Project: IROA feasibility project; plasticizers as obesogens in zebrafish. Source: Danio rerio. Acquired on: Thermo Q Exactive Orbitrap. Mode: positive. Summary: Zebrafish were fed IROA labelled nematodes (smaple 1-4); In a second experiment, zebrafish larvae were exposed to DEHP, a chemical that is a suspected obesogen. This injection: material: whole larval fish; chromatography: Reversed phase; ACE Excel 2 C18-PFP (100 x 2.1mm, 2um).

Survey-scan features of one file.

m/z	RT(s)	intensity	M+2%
205.118	57	7.6e4	-
127.072	57	7.2e4	-
210.061	57	6.2e4	-
175.107	57	7.8e4	-
200.068	57	5.8e4	-
166.026	57	5.5e4	-
89.035	57	1.4e5	-
127.050	57	9.5e4	-
123.594	57	5.7e4	-
159.044	58	3.8e5	-
196.072	58	2.8e5	-
317.081	58	1.8e5	-
113.038	58	9.3e4	-
176.011	58	8.5e4	-
219.098	58	6.6e4	-
136.543	58	5.3e4	-
160.037	58	2.9e5	-
214.082	58	1.5e5	-
188.175	58	5.4e4	-
181.049	59	1.4e5	-
169.541	59	1.2e5	-
203.052	59	8.5e4	-
304.099	59	5.8e4	-
83.022	60	2.4e5	-
162.008	60	1.0e5	-
124.076	60	4.7e4	-
120.065	60	6.8e4	-
166.084	61	1.4e5	-
324.059	61	9.9e4	-
249.108	61	7.4e4	-
185.030	61	6.5e4	-
177.039	61	6.1e4	-
217.068	61	5.1e4	-
175.107	61	1.1e5	-
104.045	61	5.2e4	-
204.153	62	8.7e4	-
120.077	62	6.3e4	-
121.072	62	7.5e4	-
229.974	63	2.7e5	6
129.102	63	2.2e5	-
147.112	63	1.8e5	-
208.996	63	1.6e5	-
117.102	63	1.2e5	-
178.993	63	8.0e4	-
232.012	63	5.6e4	-
172.618	63	4.6e4	-
190.986	63	3.9e5	-
218.981	63	2.5e5	-
152.055	63	1.7e5	-
135.029	63	1.6e5	-
214.002	63	1.4e5	-
140.005	63	1.3e5	-
306.997	63	1.2e5	-
107.505	63	1.1e5	-
117.012	63	8.6e4	-
114.007	63	8.3e4	-
105.002	63	6.9e4	-
131.000	63	6.4e4	-
189.123	63	5.6e4	-
172.976	63	1.9e5	-
148.060	63	1.7e5	-
137.023	63	1.2e5	-
126.017	64	8.1e4	-
106.050	64	6.4e4	-
216.072	64	2.0e5	-
189.023	64	2.4e5	-
295.095	64	1.7e5	-
101.528	64	1.2e5	-
199.062	64	9.0e4	-
175.071	64	7.3e4	-
282.038	64	5.5e4	-
180.077	65	2.9e5	-
156.076	65	2.8e5	-
152.082	65	1.9e5	-
417.149	65	1.2e5	-
88.525	65	1.1e5	-
108.536	65	8.8e4	-
95.060	65	6.3e4	-
82.052	65	8.3e4	-
122.012	65	4.7e4	-
152.547	65	8.0e4	-
152.533	65	4.6e4	-
289.023	65	3.7e5	-
141.054	65	3.6e5	-
100.033	65	3.4e5	-
169.049	65	2.4e5	-
233.050	65	1.7e5	-
111.039	65	1.4e5	-
140.023	65	9.8e4	-
236.043	65	8.5e4	-
222.096	65	8.3e4	-
143.027	65	7.1e4	-
155.034	65	6.9e4	-
149.028	65	5.9e4	-
204.063	65	5.2e4	-
113.060	65	5.1e4	-
155.050	65	4.9e4	-
171.025	65	2.1e5	-
136.526	65	1.4e5	-
131.017	65	1.2e5	-
79.520	65	9.3e4	-
244.557	65	9.0e4	-
150.512	65	8.8e4	-
153.528	65	7.5e4	-
143.542	65	6.9e4	-
303.986	65	6.0e4	-
145.097	65	5.0e4	-
138.599	65	4.6e4	-
126.066	66	1.9e5	-
326.074	66	1.7e5	-
304.994	66	1.7e5	-
173.164	66	1.7e5	-
232.030	66	9.7e4	-
173.044	66	7.6e4	-
162.533	66	5.6e4	-
80.050	66	4.9e4	-
159.517	66	1.1e5	-
431.115	66	7.5e4	-
322.149	66	5.2e4	-
493.086	66	5.1e4	-
74.060	66	7.4e4	-
194.613	66	5.4e4	-
119.084	67	1.9e5	-
285.084	67	1.5e5	-
141.072	67	5.8e4	-
243.027	67	5.1e4	-
142.048	67	4.7e4	-
245.112	67	1.8e5	-
202.039	67	8.0e4	-
267.095	67	5.6e4	-
226.091	68	4.8e4	-
159.076	68	1.2e5	-
434.119	68	8.5e4	-
196.100	68	6.8e4	-
187.071	68	6.0e4	-
255.096	69	3.3e5	-
123.055	69	9.4e4	-
90.548	69	4.6e4	-
97.534	69	5.4e4	-
74.097	69	1.5e5	-
97.512	69	3.6e5	-
131.034	69	2.1e5	-
162.973	69	2.0e5	-
92.522	69	1.9e5	-
146.520	69	1.7e5	-
80.021	69	1.6e5	-
124.079	69	1.4e5	-
199.021	69	1.3e5	-
137.515	69	9.8e4	-
158.029	69	9.5e4	-
180.983	69	7.8e4	-
178.945	69	6.1e4	-
149.044	69	5.5e4	-
240.987	69	5.5e4	-
90.521	69	5.1e4	-
88.506	69	4.9e4	-
116.977	69	4.7e4	-
149.023	70	1.5e5	-
116.005	70	9.8e4	-
194.066	70	8.9e4	-
106.517	70	6.1e4	-
127.513	70	5.3e4	-
325.044	70	5.2e4	-
129.102	70	3.3e5	-
139.054	70	1.6e5	-
151.084	70	7.5e4	-
100.015	70	7.1e4	-
176.128	70	5.3e4	-
123.103	70	5.4e4	-
145.097	70	1.1e5	-
121.096	70	1.0e5	-
91.524	70	5.6e4	-
176.103	71	6.1e4	-
260.172	71	5.5e4	-
194.612	71	5.1e4	-
268.112	71	7.8e4	-
173.092	71	6.2e4	-
118.123	71	6.3e4	-
197.612	71	4.8e4	-
94.515	72	3.6e5	-
187.107	72	3.0e5	-
159.113	72	2.6e5	-
244.129	72	2.3e5	-
205.118	72	2.2e5	-
110.975	72	2.0e5	-
203.114	72	1.3e5	-
236.110	72	1.1e5	-
176.030	72	9.0e4	-
201.621	72	8.8e4	-
188.987	72	8.1e4	-
132.025	72	7.8e4	-
97.991	72	7.5e4	-
233.982	72	5.4e4	-
106.525	72	5.4e4	-
152.002	72	3.2e5	-
155.028	72	2.9e5	-
128.986	72	2.6e5	-
146.997	72	2.5e5	-
135.003	72	2.5e5	-
165.007	72	1.9e5	-
